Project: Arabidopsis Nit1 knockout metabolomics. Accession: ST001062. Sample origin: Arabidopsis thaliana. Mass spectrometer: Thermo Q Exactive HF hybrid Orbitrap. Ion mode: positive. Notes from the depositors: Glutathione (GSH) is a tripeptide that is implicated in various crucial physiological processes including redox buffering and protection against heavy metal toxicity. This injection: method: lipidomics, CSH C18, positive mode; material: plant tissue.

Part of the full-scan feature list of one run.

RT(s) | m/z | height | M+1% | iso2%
74 | 674.440 | 9.0e5 | 40 | -
74 | 264.253 | 5.3e5 | - | -
74 | 308.280 | 8.8e5 | 17 | -
74 | 214.099 | 7.5e5 | - | -
74 | 291.253 | 5.4e5 | 25 | -
75 | 418.353 | 3.4e6 | 24 | -
75 | 390.322 | 2.7e6 | 24 | -
75 | 488.275 | 2.5e6 | 26 | 5
75 | 355.285 | 2.3e6 | 19 | -
75 | 373.295 | 2.0e6 | 26 | -
75 | 815.456 | 1.1e6 | 42 | -
75 | 510.257 | 1.1e6 | 24 | -
75 | 131.129 | 6.1e5 | - | -
75 | 411.251 | 4.8e5 | 21 | -
78 | 149.024 | 3.7e6 | - | -
78 | 599.410 | 2.0e6 | 46 | -
80 | 1045.328 | 3.8e6 | 69 | -
80 | 1045.077 | 3.0e6 | 107 | -
80 | 502.317 | 1.5e6 | 33 | 9
80 | 1044.826 | 1.2e6 | - | -
80 | 530.348 | 9.6e5 | 33 | 4
80 | 485.290 | 9.2e5 | 28 | -
80 | 799.461 | 6.7e5 | 56 | -
80 | 339.209 | 5.6e5 | 18 | -
80 | 260.238 | 8.1e5 | 20 | -
82 | 163.133 | 1.5e6 | - | -
82 | 272.259 | 9.6e5 | 17 | -
83 | 496.340 | 4.3e6 | 26 | 5
83 | 797.446 | 6.7e5 | 53 | -
83 | 792.490 | 5.5e5 | 42 | -
84 | 409.274 | 1.3e6 | 24 | -
84 | 454.293 | 6.5e5 | 21 | -
84 | 522.356 | 5.7e5 | 27 | -
85 | 395.277 | 3.2e6 | 24 | 3
85 | 390.322 | 1.3e6 | 24 | -
85 | 418.353 | 9.8e5 | 24 | -
85 | 355.285 | 5.4e5 | 30 | -
85 | 373.295 | 5.0e5 | 27 | -
86 | 291.232 | 7.5e5 | 19 | -
87 | 149.024 | 3.7e6 | - | -
87 | 824.516 | 5.3e5 | 50 | 22
88 | 332.331 | 7.8e5 | 24 | -
89 | 615.246 | 7.4e5 | 56 | 21
89 | 367.264 | 3.3e6 | 26 | 4
89 | 349.253 | 7.8e5 | - | -
89 | 278.248 | 6.9e5 | 22 | -
91 | 375.322 | 1.4e6 | 20 | -
91 | 352.246 | 5.5e5 | 28 | -
91 | 170.118 | 5.4e5 | - | -
92 | 228.232 | 1.8e6 | 14 | -
92 | 820.522 | 1.7e6 | 53 | 16
92 | 278.269 | 9.9e5 | 17 | -
92 | 403.233 | 5.3e5 | 25 | -
92 | 641.442 | 5.0e5 | 36 | -
92 | 825.477 | 3.0e6 | 49 | 14
92 | 261.243 | 1.7e6 | 16 | -
92 | 305.248 | 1.1e6 | 25 | -
92 | 619.436 | 9.7e5 | 32 | -
92 | 522.356 | 7.9e5 | 23 | -
92 | 163.133 | 1.4e6 | - | -
93 | 293.248 | 1.1e6 | 27 | -
93 | 743.474 | 6.3e5 | 60 | 16
93 | 581.421 | 5.0e5 | 39 | -
93 | 801.477 | 2.3e6 | 47 | -
93 | 634.453 | 6.8e5 | 34 | -
93 | 817.473 | 5.5e5 | 47 | 21
93 | 678.481 | 5.1e5 | 50 | -
94 | 510.356 | 3.4e6 | 31 | 5
94 | 676.456 | 2.0e6 | 42 | -
94 | 590.427 | 7.3e5 | 38 | 10
95 | 583.415 | 2.0e6 | 38 | 10
95 | 546.401 | 9.1e5 | 29 | 5
95 | 326.269 | 6.2e5 | 23 | -
95 | 370.296 | 1.1e6 | 22 | -
95 | 502.374 | 8.3e5 | 30 | 5
96 | 375.251 | 1.3e6 | 26 | -
96 | 414.322 | 8.7e5 | 20 | -
96 | 458.348 | 8.4e5 | 29 | -
96 | 799.461 | 1.9e6 | 45 | -
96 | 242.284 | 1.2e6 | 18 | -
96 | 299.258 | 8.2e5 | 20 | -
97 | 149.024 | 5.2e6 | - | -
97 | 702.472 | 1.7e6 | 43 | 9
97 | 794.505 | 6.7e5 | 45 | -
97 | 784.477 | 6.5e5 | 40 | 12
97 | 330.243 | 4.9e5 | 25 | -
97 | 284.331 | 5.5e5 | 20 | -
98 | 352.246 | 1.0e6 | 20 | -
98 | 375.322 | 2.9e6 | 23 | 1
98 | 172.133 | 1.6e6 | 9 | -
98 | 792.490 | 9.0e5 | 52 | -
98 | 188.128 | 8.1e5 | 9 | -
98 | 671.273 | 7.4e5 | 48 | 22
98 | 170.118 | 6.0e5 | 5 | -
99 | 797.446 | 1.5e6 | 45 | -
99 | 427.267 | 1.9e6 | 23 | 7
100 | 422.311 | 1.2e6 | 26 | -
100 | 375.268 | 1.5e6 | 27 | 5
100 | 314.269 | 5.0e5 | 24 | -
100 | 393.279 | 3.0e6 | 30 | 4
100 | 532.400 | 1.6e6 | 35 | 6
100 | 560.432 | 9.9e5 | 35 | 4
101 | 353.269 | 2.1e6 | 24 | -
101 | 497.363 | 9.0e5 | 33 | -
101 | 402.358 | 7.7e5 | 29 | 20
101 | 391.225 | 6.9e5 | 29 | -
101 | 398.327 | 6.4e5 | 30 | -
101 | 443.239 | 4.7e5 | 21 | -
102 | 370.296 | 3.7e6 | 23 | 5
102 | 450.343 | 5.5e5 | - | -
102 | 660.424 | 1.4e6 | 38 | 8
102 | 692.451 | 6.7e5 | 39 | -
103 | 127.586 | 6.7e5 | - | -
103 | 590.297 | 6.4e5 | 25 | 31
103 | 829.471 | 6.6e5 | 52 | -
103 | 600.326 | 5.0e5 | 30 | -
104 | 530.348 | 7.0e5 | 35 | -
104 | 485.290 | 4.7e5 | 37 | -
105 | 324.290 | 5.4e5 | 21 | -
105 | 149.024 | 4.1e6 | - | -
105 | 174.128 | 4.0e6 | 15 | -
108 | 786.493 | 4.7e5 | 62 | 16
108 | 427.267 | 1.3e6 | 21 | -
108 | 422.312 | 7.1e5 | 24 | -
108 | 861.498 | 4.8e5 | 39 | -
109 | 856.543 | 5.0e5 | 54 | -
110 | 401.284 | 5.3e5 | 26 | -
111 | 214.102 | 9.9e5 | - | -
112 | 375.269 | 5.1e5 | 22 | -
112 | 799.461 | 7.5e5 | 54 | -
112 | 468.390 | 6.5e5 | 20 | -
112 | 812.508 | 5.2e5 | 53 | 11
113 | 336.311 | 1.2e6 | 25 | -
113 | 380.337 | 1.1e6 | 26 | -
113 | 275.258 | 8.1e5 | 15 | -
113 | 424.364 | 7.5e5 | 24 | -
113 | 319.285 | 4.8e5 | 19 | -
114 | 523.246 | 1.9e6 | 33 | 9
114 | 529.328 | 1.6e6 | - | -
114 | 337.201 | 1.3e6 | 20 | -
114 | 572.395 | 1.3e6 | 53 | 17
114 | 292.285 | 6.3e5 | 18 | -
114 | 553.328 | 6.1e5 | 43 | -
114 | 991.556 | 5.4e5 | 61 | -
114 | 125.577 | 5.3e5 | - | -
115 | 280.264 | 6.7e5 | 17 | -
115 | 792.490 | 1.1e6 | 44 | -
116 | 797.446 | 2.5e6 | 46 | -
116 | 149.024 | 4.6e6 | - | -
116 | 770.461 | 5.8e5 | 58 | -
118 | 579.366 | 1.2e6 | 39 | 8
118 | 574.411 | 1.1e6 | 37 | 8
118 | 602.444 | 7.3e5 | 43 | 12
118 | 149.023 | 4.4e6 | - | -
118 | 798.492 | 4.2e6 | 48 | 12
118 | 325.274 | 1.2e6 | 21 | -
118 | 370.332 | 5.1e5 | 24 | -
119 | 507.272 | 1.9e6 | 33 | 6
119 | 485.290 | 1.6e6 | 34 | 6
120 | 829.509 | 7.0e5 | 47 | -
120 | 786.492 | 7.5e5 | 38 | 12
120 | 285.222 | 6.3e5 | - | -
121 | 439.358 | 5.3e5 | 33 | -
122 | 141.001 | 3.2e6 | - | -
123 | 377.267 | 1.1e6 | 19 | -
123 | 259.206 | 2.5e6 | 20 | -
124 | 704.487 | 2.5e6 | 45 | 10
124 | 797.446 | 2.0e6 | 46 | 18
124 | 502.317 | 7.9e5 | 34 | -
124 | 827.492 | 6.2e5 | - | -
125 | 530.348 | 1.5e6 | 40 | -
125 | 507.272 | 1.4e6 | 30 | 9
125 | 485.290 | 8.7e5 | 42 | -
126 | 300.290 | 6.1e5 | 23 | -
126 | 479.352 | 5.6e5 | 43 | -
126 | 825.477 | 5.5e5 | 41 | -
127 | 255.232 | 7.5e5 | 14 | -
127 | 537.356 | 6.2e5 | 35 | -
127 | 339.305 | 5.0e5 | 28 | -
128 | 623.408 | 2.9e6 | 43 | 12
128 | 524.372 | 1.1e6 | 28 | -
128 | 357.316 | 6.9e5 | 31 | -
128 | 397.308 | 5.1e5 | 24 | -
128 | 309.327 | 4.7e5 | - | -
129 | 372.311 | 2.9e6 | 24 | 2
129 | 355.285 | 1.3e6 | 24 | -
129 | 684.422 | 8.2e5 | 43 | -
129 | 263.237 | 4.9e5 | 20 | -
130 | 662.440 | 2.9e6 | 36 | 8
130 | 163.133 | 1.5e6 | 12 | -
132 | 565.405 | 5.2e6 | 44 | 9
132 | 507.272 | 2.1e6 | 30 | -
132 | 181.122 | 2.1e6 | 9 | -
132 | 865.448 | 1.0e6 | 38 | 45
132 | 799.458 | 5.7e5 | 44 | -
132 | 485.290 | 1.6e6 | 28 | -
132 | 802.481 | 8.6e5 | 37 | 12
132 | 317.179 | 6.8e5 | - | -
132 | 530.348 | 5.4e5 | 37 | -
133 | 385.167 | 5.8e5 | 22 | -
